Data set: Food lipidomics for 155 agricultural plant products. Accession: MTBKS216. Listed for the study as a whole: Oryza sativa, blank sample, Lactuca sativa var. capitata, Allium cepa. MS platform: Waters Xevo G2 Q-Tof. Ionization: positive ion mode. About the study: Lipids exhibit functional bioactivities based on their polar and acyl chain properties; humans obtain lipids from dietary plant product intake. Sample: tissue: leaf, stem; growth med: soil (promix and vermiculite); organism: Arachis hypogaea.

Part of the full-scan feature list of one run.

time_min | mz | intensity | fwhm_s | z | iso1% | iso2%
11.54 | 114.092 | 5.3e2 | 2 | - | - | -
11.54 | 758.554 | 4.2e2 | 1 | - | - | -
11.54 | 942.898 | 3.8e2 | 3 | - | - | -
11.55 | 409.383 | 7.1e2 | 2 | - | - | -
11.55 | 813.651 | 5.8e2 | 3 | - | - | -
11.55 | 167.032 | 4.8e2 | 9 | - | - | -
11.55 | 199.174 | 3.2e2 | 3 | - | - | -
11.56 | 428.371 | 5.3e2 | 2 | - | - | -
11.56 | 982.921 | 4.4e2 | 2 | - | - | -
11.56 | 170.126 | 1.3e3 | 3 | - | - | -
11.56 | 188.959 | 9.9e2 | 7 | - | - | -
11.56 | 111.086 | 5.2e2 | 2 | - | - | -
11.56 | 758.561 | 4.8e2 | 2 | - | - | -
11.56 | 128.108 | 3.4e2 | 2 | - | - | -
11.57 | 427.372 | 7.4e2 | 2 | - | - | -
11.57 | 688.487 | 4.4e2 | 1 | - | - | -
11.57 | 183.153 | 4.1e2 | 2 | - | - | -
11.57 | 691.491 | 3.9e2 | 1 | - | - | -
11.58 | 716.519 | 3.3e2 | 3 | - | - | -
11.58 | 391.286 | 1.8e3 | 11 | - | - | -
11.59 | 409.379 | 4.3e2 | 4 | - | - | -
11.59 | 714.504 | 4.3e2 | 5 | - | - | -
11.60 | 188.955 | 6.9e2 | 6 | - | - | -
11.61 | 125.107 | 6.1e2 | 3 | - | - | -
11.61 | 690.495 | 6.7e2 | 2 | - | - | -
11.61 | 813.653 | 6.5e2 | 4 | - | - | -
11.62 | 198.164 | 8.3e2 | 2 | - | - | -
11.62 | 983.943 | 3.7e2 | 2 | - | - | -
11.62 | 167.038 | 3.2e2 | 2 | - | - | -
11.62 | 893.532 | 3.2e2 | 2 | - | - | -
11.62 | 169.133 | 8.9e2 | 12 | - | - | -
11.63 | 129.103 | 7.7e2 | 8 | - | - | -
11.63 | 139.126 | 4.8e2 | 2 | - | - | -
11.64 | 155.117 | 8.0e2 | 1 | - | - | -
11.64 | 188.962 | 5.1e2 | 2 | - | - | -
11.64 | 171.136 | 4.3e2 | 2 | - | - | -
11.64 | 190.955 | 8.1e2 | 2 | - | - | -
11.65 | 114.092 | 4.8e2 | 2 | - | - | -
11.65 | 151.122 | 5.0e2 | 4 | - | - | -
11.65 | 169.127 | 4.7e2 | 2 | - | - | -
11.65 | 391.283 | 1.8e3 | 22 | 1 | 41 | -
11.65 | 111.092 | 1.2e3 | 6 | - | - | -
11.65 | 714.515 | 3.8e2 | 3 | - | - | -
11.65 | 450.360 | 3.3e2 | 4 | - | - | -
11.66 | 279.155 | 6.8e2 | 2 | - | - | -
11.66 | 756.547 | 5.7e2 | 2 | - | - | -
11.66 | 688.501 | 3.7e2 | 3 | - | - | -
11.66 | 956.936 | 3.3e2 | 4 | - | - | -
11.66 | 871.595 | 4.7e2 | 2 | - | - | -
11.67 | 199.167 | 5.0e2 | 1 | - | - | -
11.68 | 188.959 | 8.1e2 | 6 | - | - | -
11.68 | 922.922 | 4.4e2 | 1 | - | - | -
11.68 | 128.104 | 4.1e2 | 4 | - | - | -
11.68 | 930.922 | 3.4e2 | 2 | - | - | -
11.68 | 338.338 | 3.3e2 | 2 | - | - | -
11.69 | 171.149 | 1.1e3 | 2 | - | - | -
11.69 | 301.215 | 4.4e2 | 6 | - | - | -
11.69 | 758.567 | 3.9e2 | 3 | - | - | -
11.69 | 207.160 | 9.2e2 | 2 | - | - | -
11.69 | 813.661 | 3.5e2 | 4 | - | - | -
11.69 | 149.931 | 1.1e3 | 15 | - | - | -
11.69 | 427.369 | 6.4e2 | 2 | - | - | -
11.69 | 1113.005 | 3.8e2 | 1 | - | - | -
11.70 | 1069.017 | 5.5e2 | 2 | - | - | -
11.71 | 279.158 | 4.4e2 | 5 | - | - | -
11.71 | 409.375 | 4.4e2 | 3 | - | - | -
11.72 | 301.210 | 5.7e2 | 2 | - | - | -
11.72 | 167.034 | 5.3e2 | 2 | - | - | -
11.72 | 1114.018 | 4.6e2 | 4 | - | - | -
11.72 | 882.889 | 4.3e2 | 2 | - | - | -
11.72 | 695.466 | 3.6e2 | 3 | - | - | -
11.72 | 1070.995 | 4.0e2 | 1 | - | - | -
11.72 | 712.488 | 3.3e2 | 4 | - | - | -
11.72 | 190.958 | 8.0e2 | 12 | - | - | -
11.72 | 114.090 | 4.7e2 | 6 | - | - | -
11.72 | 872.584 | 3.3e2 | 3 | - | - | -
11.72 | 1069.989 | 3.2e2 | 1 | - | - | -
11.73 | 450.360 | 4.2e2 | 2 | - | - | -
11.73 | 691.504 | 3.6e2 | 2 | - | - | -
11.73 | 690.512 | 7.4e2 | 10 | - | - | -
11.73 | 1024.964 | 4.7e2 | 3 | - | - | -
11.73 | 155.118 | 4.3e2 | 3 | - | - | -
11.74 | 881.868 | 9.9e2 | 2 | - | - | -
11.74 | 1022.966 | 1.8e3 | 7 | - | - | -
11.74 | 1065.015 | 3.8e2 | 2 | - | - | -
11.75 | 170.128 | 1.5e3 | 22 | - | - | -
11.75 | 758.565 | 4.0e2 | 2 | - | - | -
11.75 | 1024.985 | 4.9e2 | 2 | - | - | -
11.75 | 691.488 | 4.2e2 | 3 | - | - | -
11.75 | 338.344 | 3.9e2 | 2 | - | - | -
11.76 | 128.109 | 4.8e2 | 8 | - | - | -
11.76 | 125.112 | 3.4e2 | 2 | - | - | -
11.76 | 1023.969 | 1.5e3 | 8 | - | - | -
11.76 | 188.954 | 1.4e3 | 1 | - | - | -
11.76 | 327.075 | 5.9e2 | 2 | - | - | -
11.76 | 130.049 | 4.6e2 | 2 | - | - | -
11.76 | 930.899 | 7.3e2 | 7 | 1 | 88 | 34
11.76 | 111.115 | 4.0e2 | 2 | - | - | -
11.77 | 301.217 | 5.8e2 | 6 | - | - | -
11.77 | 149.932 | 9.6e2 | 3 | - | - | -
